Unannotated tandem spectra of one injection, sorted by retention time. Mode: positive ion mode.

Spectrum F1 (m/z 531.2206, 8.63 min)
#1 211.082	143
#2 213.075	214
#3 283.058	110
#4 297.157	85
#5 324.165	140
#6 325.151	59
#7 340.837	52
#8 342.173	99
#9 358.170	56
#10 384.191	187
#11 412.902	78
#12 487.225	38
#13 495.545	166
#14 498.224	713
#15 498.561	96
#16 513.208	274
#17 513.254	40
#18 514.209	45
#19 515.189	96
#20 515.220	105
#21 528.339	92
#22 531.218	999

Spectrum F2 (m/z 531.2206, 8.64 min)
#1 134.096	158
#2 170.056	43
#3 182.075	80
#4 184.073	138
#5 185.080	83
#6 210.049	99
#7 297.157	279
#8 325.160	63
#9 342.180	313
#10 343.310	36
#11 356.195	126
#12 370.169	31
#13 384.188	32
#14 418.138	31
#15 447.689	33
#16 497.207	28
#17 498.225	999
#18 498.363	50
#19 499.229	240
#20 499.475	42
#21 531.220	41

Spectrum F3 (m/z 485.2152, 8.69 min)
#1 114.008	878
#2 159.116	988
#3 166.045	322
#4 192.092	108
#5 193.060	329
#6 207.054	128
#7 308.137	386
#8 352.145	128
#9 441.188	999
#10 441.256	59
#11 441.300	23
#12 441.498	485
#13 468.307	93
#14 485.214	83

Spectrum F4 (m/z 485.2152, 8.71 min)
#1 184.057	34
#2 202.122	42
#3 342.155	175
#4 441.191	232
#5 444.529	17
#6 447.930	16
#7 479.363	37
#8 482.462	35
#9 482.880	16
#10 483.093	13
#11 485.215	999

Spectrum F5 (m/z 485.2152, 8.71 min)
#1 120.878	239
#2 283.111	999
#3 283.126	346
#4 283.190	43
#5 319.263	811
#6 324.122	879

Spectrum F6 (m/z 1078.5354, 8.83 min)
#1 531.260	376
#2 570.270	999
#3 571.070	37
#4 571.272	33
#5 805.374	24
#6 1078.539	150

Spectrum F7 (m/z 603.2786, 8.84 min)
#1 120.081	69
#2 146.094	29
#3 147.052	22
#4 164.107	119
#5 165.063	96
#6 166.048	97
#7 186.089	29
#8 188.069	59
#9 245.130	48
#10 267.110	66
#11 269.090	113
#12 295.103	29
#13 313.116	999
#14 314.118	54
#15 331.164	36
#16 354.142	62
#17 442.209	24
#18 460.183	42
#19 486.199	138
#20 504.211	74
#21 559.253	23
#22 603.277	163

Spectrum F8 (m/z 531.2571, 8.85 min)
#1 182.057	263
#2 209.132	58
#3 236.139	206
#4 265.135	130
#5 265.153	39
#6 303.140	114
#7 325.149	95
#8 340.199	115
#9 383.200	269
#10 383.308	9
#11 404.193	228
#12 482.202	32
#13 501.562	43
#14 503.260	182
#15 503.351	16
#16 503.514	92
#17 504.833	87
#18 527.806	19
#19 531.255	999

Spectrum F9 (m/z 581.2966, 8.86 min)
#1 98.060	42
#2 120.081	280
#3 135.080	26
#4 164.106	477
#5 220.097	28
#6 263.173	22
#7 273.123	95
#8 309.181	999
#9 310.186	21
#10 311.174	26
#11 339.174	25
#12 434.229	305
#13 464.220	24
#14 482.228	101
#15 553.300	36
#16 581.299	30

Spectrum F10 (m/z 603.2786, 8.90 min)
#1 120.081	31
#2 147.052	26
#3 149.083	22
#4 158.098	24
#5 164.107	137
#6 165.064	77
#7 166.047	116
#8 245.129	47
#9 256.133	22
#10 267.110	62
#11 269.089	87
#12 295.104	56
#13 313.116	999
#14 354.141	29
#15 361.153	27
#16 486.199	81
#17 504.211	65
#18 603.279	132

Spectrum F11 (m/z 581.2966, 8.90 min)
#1 100.077	24
#2 120.080	245
#3 164.107	451
#4 192.104	40
#5 245.106	26
#6 263.175	23
#7 273.123	144
#8 291.174	27
#9 309.182	999
#10 319.062	31
#11 339.172	107
#12 434.229	280
#13 482.228	104
#14 581.295	38

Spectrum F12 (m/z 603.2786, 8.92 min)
#1 95.085	36
#2 121.035	52
#3 140.067	39
#4 142.063	37
#5 147.051	54
#6 164.107	113
#7 165.063	65
#8 166.047	108
#9 186.089	67
#10 192.104	40
#11 267.111	210
#12 269.090	84
#13 313.116	999
#14 314.119	33
#15 331.163	38
#16 341.109	52
#17 354.141	34
#18 486.202	189
#19 503.222	65
#20 504.209	87
#21 504.248	29
#22 603.281	119

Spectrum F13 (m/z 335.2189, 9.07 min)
#1 201.073	999
#2 201.133	45
#3 238.107	451
#4 238.123	161

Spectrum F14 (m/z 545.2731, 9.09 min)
#1 95.034	144
#2 114.091	227
#3 135.099	159
#4 152.058	233
#5 185.080	190
#6 195.109	231
#7 240.133	151
#8 249.087	179
#9 253.097	193
#10 281.109	102
#11 294.089	195
#12 297.156	440
#13 325.151	379
#14 327.109	373
#15 340.142	196
#16 342.179	427
#17 359.155	247
#18 372.174	110
#19 427.218	229
#20 453.226	169
#21 513.247	999
#22 545.272	317

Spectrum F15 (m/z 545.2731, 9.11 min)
#1 111.046	112
#2 134.098	246
#3 137.079	391
#4 140.072	81
#5 182.079	83
#6 183.117	91
#7 184.073	177
#8 186.089	166
#9 224.104	179
#10 235.099	115
#11 266.092	140
#12 283.957	137
#13 297.157	268
#14 325.150	320
#15 326.153	77
#16 327.112	232
#17 342.178	158
#18 453.229	95
#19 469.233	242
#20 510.236	68
#21 513.247	999
#22 545.274	193

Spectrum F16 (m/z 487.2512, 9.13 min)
#1 76.997	930
#2 77.039	46
#3 187.240	76
#4 206.102	225
#5 241.092	959
#6 241.124	79
#7 241.177	25
#8 406.886	204
#9 427.229	999

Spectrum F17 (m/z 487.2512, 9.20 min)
#1 59.059	999
#2 90.976	388
#3 96.075	234
#4 140.064	254
#5 229.068	466
#6 250.023	42
#7 394.171	160

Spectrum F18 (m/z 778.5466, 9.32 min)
#1 303.170	376
#2 318.301	999
#3 461.255	57
#4 778.548	326

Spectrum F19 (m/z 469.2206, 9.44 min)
#1 72.081	329
#2 134.095	180
#3 168.061	474
#4 170.087	79
#5 177.065	130
#6 179.126	121
#7 185.105	175
#8 202.084	171
#9 205.095	116
#10 207.056	188
#11 209.108	88
#12 221.089	58
#13 241.095	312
#14 250.092	308
#15 252.096	308
#16 273.136	101
#17 277.130	129
#18 310.012	80
#19 311.137	497
#20 320.136	372
#21 363.142	75
#22 469.221	999

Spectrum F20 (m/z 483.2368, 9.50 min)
#1 140.068	783
#2 140.081	267
#3 158.109	363
#4 168.947	731
#5 177.060	383
#6 181.075	999
#7 184.086	164
#8 184.156	32
#9 222.075	306
#10 229.982	139
#11 235.104	373
#12 325.153	449
#13 334.721	241
#14 342.159	131

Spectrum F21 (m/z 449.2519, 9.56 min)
#1 82.027	188
#2 82.040	49
#3 100.110	418
#4 169.205	75
#5 182.078	879
#6 182.131	33
#7 308.175	342
#8 308.228	30
#9 350.221	110
#10 356.109	287
#11 446.411	61
#12 447.397	137
#13 449.255	999

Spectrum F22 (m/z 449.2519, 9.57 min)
#1 98.098	116
#2 100.111	46
#3 182.078	737
#4 182.105	60
#5 182.122	21
#6 195.112	169
#7 207.114	99
#8 249.086	179
#9 256.245	145
#10 264.110	34
#11 309.193	81
#12 345.132	96
#13 446.798	113
#14 449.249	999

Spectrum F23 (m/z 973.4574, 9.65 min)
#1 131.095	25
#2 297.158	35
#3 497.222	12
#4 498.224	545
#5 498.589	11
#6 498.935	12
#7 499.104	14
#8 499.228	64
#9 500.233	14
#10 510.326	20
#11 967.502	22
#12 968.795	13
#13 973.460	999

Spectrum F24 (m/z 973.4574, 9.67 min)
#1 495.263	8
#2 498.222	140
#3 498.696	5
#4 498.834	6
#5 502.050	7
#6 576.897	10
#7 967.478	10
#8 968.113	8
#9 970.608	9
#10 973.458	999

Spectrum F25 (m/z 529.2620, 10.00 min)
#1 71.089	119
#2 76.110	29
#3 95.085	999
#4 95.097	269
#5 97.100	176
#6 107.086	77
#7 109.099	900
#8 111.042	928
#9 134.098	670
#10 134.137	60
#11 193.044	291
#12 197.078	77
#13 257.823	488
#14 271.078	476
#15 409.224	431
#16 433.236	77
#17 469.241	47

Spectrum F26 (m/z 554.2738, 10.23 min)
#1 90.006	21
#2 96.078	226
#3 140.068	999
#4 244.132	54
#5 320.140	25
#6 368.161	117
#7 526.280	71
#8 554.274	116

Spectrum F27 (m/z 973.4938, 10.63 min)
#1 134.097	22
#2 325.149	33
#3 342.178	28
#4 433.235	8
#5 441.206	11
#6 463.185	16
#7 482.225	21
#8 484.243	23
#9 622.278	88
#10 622.637	14
#11 623.279	18
#12 639.304	102
#13 639.693	8
#14 640.157	9
#15 640.553	13
#16 654.305	15
#17 676.557	15
#18 832.406	13
#19 941.465	250
#20 942.470	12
#21 967.746	8
#22 973.495	999

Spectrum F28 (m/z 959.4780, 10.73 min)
#1 182.057	76
#2 182.075	28
#3 241.097	72
#4 297.155	34
#5 339.293	144
#6 342.178	32
#7 499.227	49
#8 640.221	42
#9 640.289	999
#10 641.290	52
#11 959.478	595

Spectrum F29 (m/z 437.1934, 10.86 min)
#1 74.862	31
#2 272.862	625
#3 292.201	765
#4 361.092	999

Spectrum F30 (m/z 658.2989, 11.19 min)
#1 137.847	29
#2 152.139	39
#3 285.100	999
#4 297.154	144
#5 299.111	49
#6 306.096	35
#7 307.364	93
#8 325.151	456
#9 341.163	45
#10 342.179	859
#11 342.248	43
#12 343.185	195
#13 626.274	124
#14 658.299	178

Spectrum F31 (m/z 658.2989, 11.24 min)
#1 80.009	106
#2 134.092	46
#3 156.078	74
#4 173.070	176
#5 195.110	60
#6 283.791	50
#7 285.105	153
#8 297.157	141
#9 306.098	305
#10 325.153	255
#11 342.178	999
#12 342.338	83
#13 343.900	60
#14 386.162	60
#15 462.154	59
#16 466.169	61
#17 499.225	74
#18 508.511	67
#19 598.273	147
#20 623.272	101
#21 626.273	151
#22 658.299	276

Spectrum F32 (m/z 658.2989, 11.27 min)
#1 227.794	51
#2 230.779	36
#3 285.102	189
#4 307.082	104
#5 308.735	66
#6 341.922	28
#7 342.178	999
#8 343.746	35
#9 370.173	104
#10 370.224	28
#11 384.188	39
#12 413.148	54
#13 476.161	31
#14 502.279	36
#15 609.182	22
#16 626.273	60
#17 635.295	22
#18 640.395	99
#19 658.299	192

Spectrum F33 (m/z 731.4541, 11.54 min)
#1 140.067	41
#2 191.033	37
#3 242.811	17
#4 299.057	32
#5 325.171	53
#6 347.091	70
#7 365.101	42
#8 408.351	7
#9 433.258	14
#10 465.235	18
#11 493.184	11
#12 569.402	253
#13 569.847	6
#14 570.062	6
#15 731.456	999

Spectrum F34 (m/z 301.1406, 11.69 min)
#1 301.074	242
#2 301.141	999
#3 301.188	158
#4 301.208	297
#5 301.231	150

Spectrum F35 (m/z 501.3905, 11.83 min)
#1 135.099	125
#2 194.125	386
#3 194.179	12
#4 194.203	12
#5 238.100	246
#6 294.042	19
#7 498.580	29
#8 501.391	999

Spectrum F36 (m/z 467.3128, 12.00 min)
#1 71.049	999
#2 71.080	52
#3 128.069	516
#4 397.176	449
#5 451.459	488

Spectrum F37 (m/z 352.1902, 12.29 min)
#1 109.099	46
#2 144.047	14
#3 200.072	53
#4 216.066	577
#5 225.078	32
#6 230.080	67
#7 235.109	16
#8 238.084	21
#9 244.100	16
#10 253.107	25
#11 266.117	44
#12 270.112	104
#13 272.125	43
#14 282.113	36
#15 284.128	14
#16 292.133	22
#17 298.144	13
#18 323.109	14
#19 352.192	999

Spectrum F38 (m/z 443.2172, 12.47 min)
#1 182.081	999
#2 184.076	307
#3 185.083	23
#4 196.110	46
#5 199.136	22
#6 202.084	21
#7 323.142	27
#8 337.156	42
#9 355.165	41
#10 365.150	193
#11 383.160	405

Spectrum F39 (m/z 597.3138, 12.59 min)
#1 152.029	41
#2 201.077	333
#3 201.145	27
#4 257.126	91
#5 274.142	152
#6 407.255	227
#7 424.282	616
#8 450.261	999
#9 450.368	23
#10 465.260	143
#11 468.268	62
#12 482.266	63
#13 508.260	270
#14 508.310	30
#15 509.262	193
#16 509.823	95
#17 536.312	67

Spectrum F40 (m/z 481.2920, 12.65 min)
#1 127.583	296
#2 156.527	133
#3 311.195	999
#4 311.247	45

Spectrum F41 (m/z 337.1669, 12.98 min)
#1 153.022	20
#2 156.977	68
#3 185.010	191
#4 195.066	92
#5 196.111	221
#6 211.024	209
#7 211.076	11
#8 211.097	9
#9 224.201	6
#10 225.043	298
#11 225.104	15
#12 225.151	16
#13 231.173	109
#14 232.183	33
#15 237.116	107
#16 239.056	85
#17 253.077	13
#18 335.151	58
#19 335.416	12
#20 337.168	999

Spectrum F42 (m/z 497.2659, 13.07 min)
#1 59.068	479
#2 71.085	999
#3 219.834	347
#4 219.866	37
#5 285.097	104
#6 328.656	67
#7 422.124	49
#8 497.268	326

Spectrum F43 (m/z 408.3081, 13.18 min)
#1 81.018	999
#2 81.065	26
#3 94.026	320
#4 95.034	29
#5 108.041	50
#6 122.058	69
#7 123.065	52
#8 136.074	69
#9 137.082	44
#10 150.089	65
#11 151.098	88
#12 164.104	173
#13 178.120	217
#14 179.127	28
#15 192.135	118
#16 206.152	124
#17 220.166	68
#18 221.175	221
#19 248.162	48
#20 250.177	719
#21 266.173	178
#22 323.129	21

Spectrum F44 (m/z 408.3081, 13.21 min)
#1 81.018	546
#2 108.041	111
#3 136.072	24
#4 164.102	32
#5 165.110	58
#6 178.119	20
#7 206.151	142
#8 207.159	39
#9 220.167	114
#10 221.175	999
#11 222.183	157
#12 248.161	29
#13 249.202	23
#14 250.177	542
#15 266.172	441
#16 362.301	189
#17 406.293	100

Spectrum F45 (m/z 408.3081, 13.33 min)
#1 81.017	540
#2 94.025	33
#3 137.079	41
#4 150.087	45
#5 164.104	103
#6 165.113	31
#7 178.120	69
#8 192.133	142
#9 206.151	78
#10 220.166	196
#11 221.175	999
#12 221.249	23
#13 222.182	56
#14 223.208	26
#15 248.161	34
#16 249.202	39
#17 250.177	888
#18 266.173	261
#19 294.165	56
#20 362.305	40

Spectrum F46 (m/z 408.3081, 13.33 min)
#1 55.056	292
#2 69.070	519
#3 81.017	999
#4 81.066	25
#5 94.024	204
#6 108.039	49
#7 160.075	164
#8 184.109	164
#9 230.938	104
#10 250.176	279
#11 290.961	31

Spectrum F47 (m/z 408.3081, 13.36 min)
#1 42.032	999
#2 81.016	217
#3 95.085	659
#4 105.068	438
#5 113.977	129
#6 159.115	298
#7 159.139	38
#8 178.120	961

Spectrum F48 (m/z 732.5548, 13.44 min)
#1 103.073	21
#2 115.075	138
#3 119.085	28
#4 121.098	14
#5 122.070	8
#6 129.089	34
#7 147.117	12
#8 191.144	62
#9 231.175	51
#10 253.194	16
#11 263.200	51
#12 315.822	12
#13 377.039	23
#14 377.320	373
#15 377.432	11
#16 377.707	19
#17 378.323	43
#18 378.651	20
#19 470.358	68
#20 654.012	21
#21 732.556	999

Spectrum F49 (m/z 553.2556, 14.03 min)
#1 54.956	77
#2 403.180	136
#3 419.188	340
#4 553.255	999

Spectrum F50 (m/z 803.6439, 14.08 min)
#1 279.229	13
#2 525.419	464
#3 526.424	57
#4 534.642	18
#5 798.753	17
#6 799.344	18
#7 799.842	21
#8 803.647	999

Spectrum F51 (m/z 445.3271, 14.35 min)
#1 46.986	999
#2 62.981	950
#3 63.011	28
#4 69.069	37
#5 74.981	150
#6 95.084	98
#7 102.975	582
#8 120.988	588
#9 137.059	98
#10 184.076	82
#11 267.172	85
#12 399.317	211

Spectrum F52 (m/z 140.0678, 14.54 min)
#1 43.016	999

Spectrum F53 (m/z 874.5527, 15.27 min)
#1 554.989	7
#2 623.490	30
#3 623.516	6
#4 802.000	11
#5 806.499	9
#6 806.561	150
#7 807.568	25
#8 808.000	14
#9 868.841	8
#10 869.479	6
#11 869.763	47
#12 872.538	17
#13 874.552	999

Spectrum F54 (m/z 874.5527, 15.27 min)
#1 600.495	70
#2 623.492	37
#3 747.490	124
#4 806.565	999
#5 806.706	22
#6 806.733	29
#7 806.990	23
#8 807.229	23
#9 807.344	30
#10 807.570	173
#11 807.668	46
#12 809.970	24
#13 829.440	24
#14 874.552	349

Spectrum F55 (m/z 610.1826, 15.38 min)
#1 73.046	99
#2 147.065	84
#3 149.043	44
#4 221.083	387
#5 266.999	100
#6 281.050	145
#7 306.894	30
#8 355.071	999
#9 356.073	23
#10 356.883	27
#11 372.098	22
#12 400.983	63
#13 415.038	115
#14 489.053	109
#15 563.554	21
#16 577.128	29
#17 610.183	176

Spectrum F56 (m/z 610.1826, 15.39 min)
#1 59.060	21
#2 73.047	999
#3 119.034	31
#4 133.012	125
#5 147.065	335
#6 148.063	113
#7 207.031	128
#8 221.083	588
#9 222.084	22
#10 266.999	879
#11 268.975	33
#12 281.051	319
#13 326.967	76
#14 341.017	120
#15 355.070	170
#16 386.102	28
#17 399.227	29
#18 400.985	320
#19 431.290	33

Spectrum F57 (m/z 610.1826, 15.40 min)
#1 73.045	26
#2 147.065	77
#3 205.262	26
#4 207.027	72
#5 221.084	287
#6 250.970	45
#7 266.998	68
#8 268.000	27
#9 281.052	189
#10 341.013	35
#11 355.070	999
#12 355.688	29
#13 355.885	32
#14 356.069	137
#15 371.107	88
#16 400.980	32
#17 415.043	25
#18 489.051	43
#19 577.129	98
#20 593.157	94
#21 610.188	154

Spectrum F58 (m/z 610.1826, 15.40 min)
#1 45.015	21
#2 73.046	999
#3 101.069	50
#4 147.065	263
#5 148.064	27
#6 170.826	32
#7 221.085	204
#8 222.932	30
#9 265.017	57
#10 267.000	373
#11 281.052	432
#12 281.956	33
#13 326.963	99
#14 355.066	242
#15 376.949	21
#16 400.985	204
#17 518.759	31
#18 521.130	54

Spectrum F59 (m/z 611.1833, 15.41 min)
#1 221.083	414
#2 222.085	247
#3 281.048	516
#4 281.095	26
#5 282.054	371
#6 297.077	46
#7 325.736	35
#8 342.021	103
#9 355.069	560
#10 356.071	999
#11 359.865	55
#12 415.038	35
#13 416.038	31
#14 575.513	46
#15 578.136	61
#16 611.187	359

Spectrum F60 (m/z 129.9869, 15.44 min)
#1 57.069	508
#2 69.069	337
#3 85.997	999

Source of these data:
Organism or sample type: Aspergillus section Flavi
MS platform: Agilent Quadrupole Time-of-Flight LC/MS
Material: agar culture plugs
Medium: Czapek yeast agar (CYA)
Time: 7 days
Extract: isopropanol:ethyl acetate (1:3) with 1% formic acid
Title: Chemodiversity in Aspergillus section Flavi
